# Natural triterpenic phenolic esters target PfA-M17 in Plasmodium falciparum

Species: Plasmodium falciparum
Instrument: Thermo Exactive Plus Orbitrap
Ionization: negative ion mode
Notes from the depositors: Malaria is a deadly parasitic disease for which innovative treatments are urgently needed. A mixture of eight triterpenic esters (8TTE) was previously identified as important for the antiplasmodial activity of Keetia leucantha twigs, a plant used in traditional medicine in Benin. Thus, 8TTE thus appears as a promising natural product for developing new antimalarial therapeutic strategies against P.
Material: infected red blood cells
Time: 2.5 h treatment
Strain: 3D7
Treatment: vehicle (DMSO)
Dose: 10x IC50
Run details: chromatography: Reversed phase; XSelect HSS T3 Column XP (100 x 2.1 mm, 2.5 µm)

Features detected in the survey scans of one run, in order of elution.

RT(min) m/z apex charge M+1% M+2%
19.83 422.290 1.3e6 1 25 -
19.83 539.406 8.5e5 - - -
19.83 561.390 8.4e5 1 35 -
19.83 642.541 7.4e5 1 38 -
19.83 526.421 7.2e5 - - -
19.83 431.312 5.7e5 - - -
19.83 407.267 4.7e5 - - -
19.84 531.400 4.0e6 1 28 -
19.84 503.406 2.7e6 1 31 -
19.84 405.252 1.7e6 1 16 25
19.84 567.437 1.5e6 1 27 23
19.84 325.201 8.3e5 - - -
19.84 447.335 5.4e5 - - -
19.85 397.306 3.4e6 1 24 -
19.85 411.358 2.5e6 1 26 -
19.85 582.448 1.7e6 1 33 -
19.85 308.223 1.4e6 1 21 -
19.85 340.260 4.7e5 - - -
19.86 617.452 4.0e6 1 37 -
19.87 489.369 6.9e5 - - -
19.87 564.437 5.0e5 - - -
19.87 318.170 4.9e5 - - -
19.88 583.432 1.6e6 1 32 -
19.88 652.490 1.5e6 1 33 -
19.88 379.260 1.2e6 1 24 -
19.88 636.495 1.0e6 1 40 -
19.88 553.422 1.0e6 1 31 -
19.88 535.411 7.8e5 - - -
19.88 555.437 7.7e5 - - -
19.88 250.152 5.9e5 - - -
19.88 638.511 5.7e5 - - -
19.88 694.573 5.3e5 - - -
19.88 577.421 5.0e5 - - -
19.88 638.473 4.4e5 - - -
19.88 620.462 4.3e5 - - -
19.89 320.222 2.4e6 - - -
19.89 295.238 1.6e6 - - -
19.89 619.468 1.4e6 - - -
19.89 388.232 1.3e6 - - -
19.89 388.270 1.3e6 - - -
19.89 650.474 1.1e6 1 35 -
19.89 403.272 8.8e5 - - -
19.89 321.218 8.6e5 - - -
19.89 650.510 7.4e5 - - -
19.89 279.232 6.9e5 - - -
19.89 372.230 6.8e5 - - -
19.89 578.416 6.6e5 - - -
19.89 563.406 5.5e5 - - -
19.89 344.225 5.3e5 - - -
19.89 562.421 4.7e5 - - -
19.89 704.521 4.7e5 - - -
19.89 632.463 4.5e5 - - -
19.90 252.196 4.2e6 1 16 -
19.90 427.317 2.6e6 1 25 -
19.90 262.181 1.9e6 1 18 -
19.90 383.327 1.7e6 1 20 -
19.90 546.427 1.3e6 1 37 -
19.90 622.479 7.2e5 - - -
19.90 346.202 6.2e5 - - -
19.91 385.307 2.3e6 1 19 -
19.92 439.281 6.4e5 - - -
19.92 256.191 3.4e6 1 15 -
19.92 386.291 2.7e6 1 24 -
19.92 378.228 1.9e6 1 26 -
19.92 318.207 1.5e6 1 22 -
19.92 360.257 1.0e6 1 30 -
19.92 364.249 6.8e5 - - -
19.92 523.411 5.7e5 - - -
19.92 441.405 5.2e5 - - -
19.92 566.453 4.9e5 - - -
19.92 606.448 4.5e5 - - -
19.93 392.244 2.5e6 1 24 -
19.93 332.223 1.8e6 1 18 -
19.93 321.226 5.9e5 - - -
19.93 385.226 4.8e5 - - -
19.93 331.215 4.7e5 - - -
19.94 257.166 3.4e6 1 17 -
19.94 332.186 1.5e6 1 18 -
19.95 401.338 4.5e6 1 25 -
19.95 319.215 2.5e6 - - -
19.95 484.375 1.6e6 1 27 -
19.95 356.280 1.1e6 1 23 -
19.95 357.312 8.5e5 - - -
19.95 321.212 8.5e5 - - -
19.95 341.280 6.9e5 - - -
19.95 460.331 5.0e5 - - -
19.96 306.207 2.9e6 1 20 -
19.96 359.210 9.8e5 - - -
19.96 373.262 9.0e5 - - -
19.96 307.202 5.7e5 - - -
19.96 390.260 5.6e5 - - -
19.97 408.275 2.5e6 1 22 -
19.97 399.249 1.5e6 1 20 -
19.97 293.175 6.5e5 - - -
19.99 272.223 4.1e6 1 16 -
19.99 441.296 1.9e6 1 24 -
19.99 402.264 5.4e5 - - -
20.00 254.212 1.6e6 1 16 -
20.00 387.249 5.1e5 - - -
20.01 297.218 3.5e6 1 17 -
20.01 299.189 2.5e6 1 17 35
20.01 527.432 1.9e6 1 37 -
20.01 333.195 1.9e6 1 17 32
20.01 490.364 1.3e6 1 33 -
20.01 348.217 1.3e6 1 23 -
20.01 289.213 7.4e5 - - -
20.01 524.370 7.0e5 - - -
20.01 561.437 6.2e5 - - -
20.01 274.202 5.9e5 - - -
20.01 689.557 5.5e5 - - -
20.01 481.364 4.9e5 - - -
20.01 426.297 4.6e5 - - -
20.02 425.338 2.9e6 1 28 -
20.02 334.286 1.6e6 1 23 -
20.02 372.259 1.1e6 - - -
20.02 635.547 9.7e5 1 31 -
20.02 451.281 7.6e5 1 28 -
20.02 441.369 7.1e5 - - -
20.02 736.183 6.7e5 1 43 -
20.02 669.553 4.4e5 - - -
20.04 437.265 4.8e5 - - -
20.05 409.306 4.7e6 1 24 -
20.05 252.160 1.8e6 1 17 -
20.05 403.236 1.5e6 1 22 32
20.05 262.181 1.3e6 1 18 -
20.05 424.343 9.5e5 1 23 -
20.05 496.411 7.3e5 - - -
20.05 355.268 6.2e5 - - -
20.05 326.248 6.1e5 - - -
20.05 437.374 4.8e5 - - -
20.05 424.270 4.7e5 - - -
20.06 301.205 3.1e6 1 18 37
20.06 302.233 2.6e6 1 17 -
20.06 378.264 1.4e6 1 25 -
20.06 450.346 1.0e6 - - -
20.06 474.390 9.7e5 1 24 -
20.06 407.254 7.5e5 - - -
20.06 258.197 7.5e5 - - -
20.06 548.442 6.5e5 - - -
20.06 492.380 6.3e5 - - -
20.06 498.289 4.4e5 - - -
20.06 276.196 4.3e5 - - -
20.06 304.168 1.7e6 1 14 29
20.06 423.286 1.3e6 1 25 -
20.06 371.246 8.6e5 1 33 39
20.06 550.458 8.2e5 - - -
20.06 250.144 5.7e5 - - -
20.07 335.270 2.3e6 1 23 -
20.07 526.385 1.1e6 1 28 -
20.07 345.239 9.9e5 - - -
20.07 375.249 7.2e5 - - -
20.07 553.421 7.1e5 - - -
20.07 351.205 4.7e5 - - -
20.08 320.199 1.7e6 1 19 32
20.08 584.463 1.1e6 1 32 -
20.08 569.453 7.3e5 - - -
20.08 495.343 6.6e5 - - -
20.08 390.247 5.0e5 - - -
20.08 320.307 4.7e5 - - -
20.09 465.369 1.8e6 - - -
20.09 358.270 1.1e6 - - -
20.09 344.199 9.5e5 - - -
20.09 389.265 9.4e5 - - -
20.10 264.196 2.4e6 1 17 -
20.10 484.411 1.5e6 1 27 -
20.10 493.328 7.1e5 - - -
20.11 372.286 1.5e6 1 24 -
20.11 347.233 1.4e6 - - -
20.11 298.238 5.1e5 - - -
20.11 450.305 4.3e5 - - -
20.12 358.259 3.2e6 1 19 -
20.12 479.385 2.1e6 1 32 -
20.12 326.197 8.3e5 - - -
20.12 439.273 5.6e5 - - -
20.12 422.327 4.4e5 - - -
20.12 430.364 4.4e5 - - -
20.13 277.144 1.4e6 1 16 -
20.13 592.432 6.5e5 - - -
20.14 361.270 3.1e6 1 19 -
20.14 365.280 3.1e6 1 24 -
20.14 401.257 2.6e6 1 21 29
20.14 461.302 1.4e6 1 30 -
20.14 386.291 7.0e5 - - -
20.14 301.249 5.7e5 - - -
20.14 433.270 4.9e5 - - -
20.15 554.525 1.5e6 1 34 -
20.15 511.374 7.0e5 1 28 -
20.15 430.328 6.7e5 - - -
20.15 350.281 5.6e5 - - -
20.15 327.265 5.5e5 - - -
20.16 292.191 4.0e6 1 17 -
20.16 373.234 1.1e6 - - -
20.16 339.301 7.0e5 - - -
20.16 431.291 6.0e5 - - -
20.16 393.348 5.6e5 - - -
20.16 297.207 4.8e5 - - -
20.17 288.217 1.7e6 1 16 -
20.17 465.296 1.3e6 1 27 -
20.17 261.197 5.6e5 - - -
20.18 338.270 1.4e6 1 23 -
20.18 346.238 1.0e6 - - -
20.18 355.296 9.3e5 - - -
20.18 415.353 7.4e5 - - -
20.18 562.421 6.3e5 - - -
20.19 302.233 1.9e6 1 17 -
20.19 453.296 1.8e6 1 27 -
20.19 391.273 1.0e6 - - -
20.19 654.541 9.7e5 1 37 -
20.19 391.260 7.8e5 - - -
20.19 433.344 7.5e5 - - -
20.19 265.192 6.7e5 - - -
20.19 269.212 5.1e5 - - -
20.19 447.286 4.7e5 - - -
20.20 371.291 3.9e6 1 23 -
20.20 343.296 2.0e6 1 21 -
20.20 509.359 1.9e6 1 30 -
20.20 378.264 1.4e6 1 21 -
20.20 328.248 1.3e6 - - -
20.20 313.213 1.2e6 - - -
20.20 484.375 1.2e6 1 23 -
20.20 448.306 1.2e6 1 29 -
20.20 618.447 7.9e5 - - -
20.20 567.437 7.7e5 - - -
20.20 251.176 7.3e5 - - -
20.20 745.501 7.1e5 - - -
20.20 565.421 6.8e5 - - -
20.20 291.160 6.6e5 - - -
20.20 429.369 6.1e5 - - -
20.20 460.331 6.0e5 - - -
20.20 311.270 5.6e5 - - -
20.20 400.233 5.6e5 - - -
20.20 527.405 5.6e5 - - -
20.20 424.306 5.6e5 - - -
20.20 323.270 5.4e5 - - -
20.20 424.354 5.4e5 - - -
20.20 307.202 4.8e5 - - -
20.20 513.390 4.4e5 - - -
20.21 361.249 1.3e6 - - -
20.21 386.302 1.0e6 - - -
20.21 455.421 7.3e5 - - -
20.21 482.359 6.7e5 - - -
20.21 410.302 6.6e5 - - -
20.21 312.181 6.0e5 - - -
20.21 464.301 5.5e5 - - -
20.21 760.512 5.2e5 1 49 -
20.21 371.262 5.1e5 - - -
20.21 405.275 1.7e6 1 30 -
20.21 454.353 6.1e5 - - -
20.21 465.304 4.7e5 - - -
20.22 296.223 1.9e6 1 18 -
20.22 313.249 1.6e6 1 17 -
20.22 398.290 9.4e5 - - -
20.22 330.264 7.9e5 - - -
20.22 414.333 6.8e5 - - -
20.22 326.221 5.7e5 - - -
20.22 553.421 5.6e5 - - -
20.22 457.328 5.2e5 - - -
20.22 417.275 4.9e5 - - -
20.22 445.353 4.9e5 - - -
20.22 503.395 4.4e5 - - -
20.23 398.254 4.4e6 1 22 -
20.23 429.296 3.8e6 1 22 -
20.23 438.358 3.6e6 1 30 -
20.23 465.369 3.6e6 1 30 -
20.23 350.233 2.8e6 1 22 -
20.23 412.270 2.1e6 1 23 -
20.23 341.280 2.1e6 1 19 -
20.23 405.252 2.0e6 1 16 32
20.23 380.244 1.7e6 1 18 -
20.23 455.312 1.4e6 - - -
20.23 373.262 1.3e6 - - -
20.23 252.160 1.1e6 - - -
20.23 277.228 8.6e5 - - -
20.23 377.257 7.9e5 - - -
20.23 515.333 7.5e5 - - -
20.23 447.322 6.5e5 - - -
20.23 443.385 6.5e5 - - -
20.23 491.289 5.8e5 - - -
20.23 596.427 5.4e5 - - -
20.23 497.395 5.2e5 - - -
20.23 481.400 5.1e5 - - -
20.23 362.233 4.9e5 - - -
20.23 368.291 4.4e5 - - -
20.24 537.426 9.6e5 1 39 -
20.24 497.322 7.6e5 - - -
20.25 408.275 2.7e6 1 26 -
20.25 473.278 2.1e6 1 26 29
20.25 281.195 4.7e5 - - -
20.26 302.189 3.0e6 1 20 33
20.26 262.181 2.9e6 1 17 -
20.26 533.431 2.9e6 1 35 -
20.26 416.265 1.9e6 1 23 -
20.26 437.301 1.8e6 1 24 -
20.26 349.249 1.8e6 1 23 -
20.26 310.238 1.2e6 - - -
20.26 390.265 1.1e6 - - -
20.26 434.290 1.1e6 - - -
20.26 493.364 1.0e6 1 24 -
20.26 451.353 9.1e5 1 26 -
20.26 444.307 6.6e5 - - -
20.26 362.253 5.2e5 - - -
20.26 467.243 5.2e5 - - -
20.26 593.525 4.7e5 - - -
20.26 408.311 4.6e5 - - -
20.26 551.478 4.5e5 - - -
20.27 371.254 2.7e6 1 20 -
20.27 345.231 2.7e6 1 17 34
20.27 435.286 2.6e6 1 26 -
20.27 469.327 1.7e6 1 24 -
20.27 251.212 4.6e5 - - -
20.28 463.317 4.2e6 1 28 -
20.28 387.286 2.0e6 1 21 -
20.28 439.272 1.2e6 - - -
20.28 403.296 6.6e5 - - -
20.28 347.210 5.8e5 - - -
20.28 469.436 5.6e5 - - -
20.28 360.253 5.4e5 - - -
20.28 445.319 4.5e5 - - -
20.28 336.213 4.4e5 - - -
20.28 255.207 4.4e5 - - -
20.29 401.265 8.2e5 - - -
20.29 326.245 7.3e5 - - -
20.30 607.468 5.5e5 - - -
20.31 329.244 1.2e6 - - -
20.31 694.536 1.2e6 1 41 -
20.31 669.451 7.2e5 1 44 -
20.31 370.271 4.3e5 - - -
20.32 703.456 7.7e5 1 41 -
20.33 732.511 1.2e6 1 40 -
20.33 621.451 6.3e5 - - -
20.33 446.273 5.2e5 - - -
20.34 347.233 8.6e5 1 21 -
20.34 689.477 8.0e5 1 45 -
20.34 441.111 7.0e5 - - -
20.34 663.425 6.1e5 - - -
20.35 568.541 8.5e5 1 36 -
20.35 433.247 8.3e5 - - -
20.35 563.409 5.2e5 - - -
20.35 334.238 1.9e6 1 23 -
20.35 638.510 4.5e5 - - -
20.36 376.231 1.2e6 - - -
20.36 553.421 8.8e5 1 33 -
20.36 624.494 7.5e5 1 36 -
20.36 375.235 5.2e5 - - -
20.36 331.260 4.6e5 - - -
20.37 333.231 3.1e6 - - -
20.37 375.265 2.3e6 1 24 -
20.37 461.302 1.6e6 1 29 -
20.37 466.364 1.3e6 1 26 -
20.37 335.228 1.0e6 - - -
20.37 568.468 1.0e6 1 29 -
20.37 610.479 6.8e5 1 42 -
20.37 640.489 6.0e5 1 36 -
20.37 420.275 5.9e5 - - -
20.38 340.212 2.2e6 1 20 -
20.38 250.181 1.3e6 1 16 -
20.38 288.217 9.4e5 - - -
20.38 368.199 6.6e5 - - -
20.39 465.296 1.6e6 1 26 -
20.39 308.223 1.4e6 1 18 -
20.39 375.241 1.4e6 1 19 28
20.39 405.252 1.3e6 - - -
20.39 422.291 1.2e6 1 27 26
20.39 279.244 8.1e5 - - -
20.39 407.249 4.5e5 - - -
20.40 437.338 2.0e6 1 27 -
20.40 267.207 1.3e6 - - -
20.40 346.202 1.0e6 1 24 -
20.40 336.254 9.6e5 - - -
20.40 410.291 5.4e5 - - -
20.40 457.400 4.9e5 - - -
20.41 263.165 1.2e6 1 16 -
20.41 364.260 6.3e5 - - -
20.41 381.312 4.6e5 - - -
20.42 335.210 1.7e6 1 16 -
20.42 265.180 4.9e5 - - -
20.43 320.223 1.5e6 1 23 -
20.43 400.270 6.3e5 - - -
20.44 354.265 4.2e6 1 19 -
20.44 297.152 2.2e6 1 18 -
20.44 431.291 5.7e5 - - -
20.45 302.233 3.1e6 1 16 -
20.45 404.280 6.1e5 1 27 -
20.46 343.296 3.3e6 1 21 -
20.46 411.359 3.2e6 1 25 -
20.46 349.249 2.2e6 1 21 -
20.46 447.335 8.0e5 1 26 27
20.46 471.343 5.3e5 - - -
20.47 368.244 3.1e6 1 22 -
20.47 404.220 5.3e5 - - -
20.48 298.238 1.2e6 1 20 -
20.49 397.307 3.6e6 1 21 -
20.49 407.291 2.5e6 1 26 -
20.49 393.348 1.2e6 1 24 -
20.49 373.262 1.0e6 - - -
20.49 321.218 6.1e5 - - -
20.49 537.390 5.2e5 1 32 -
20.49 443.268 4.8e5 - - -
20.50 425.338 3.7e6 1 25 -
20.50 419.292 1.9e6 1 20 -
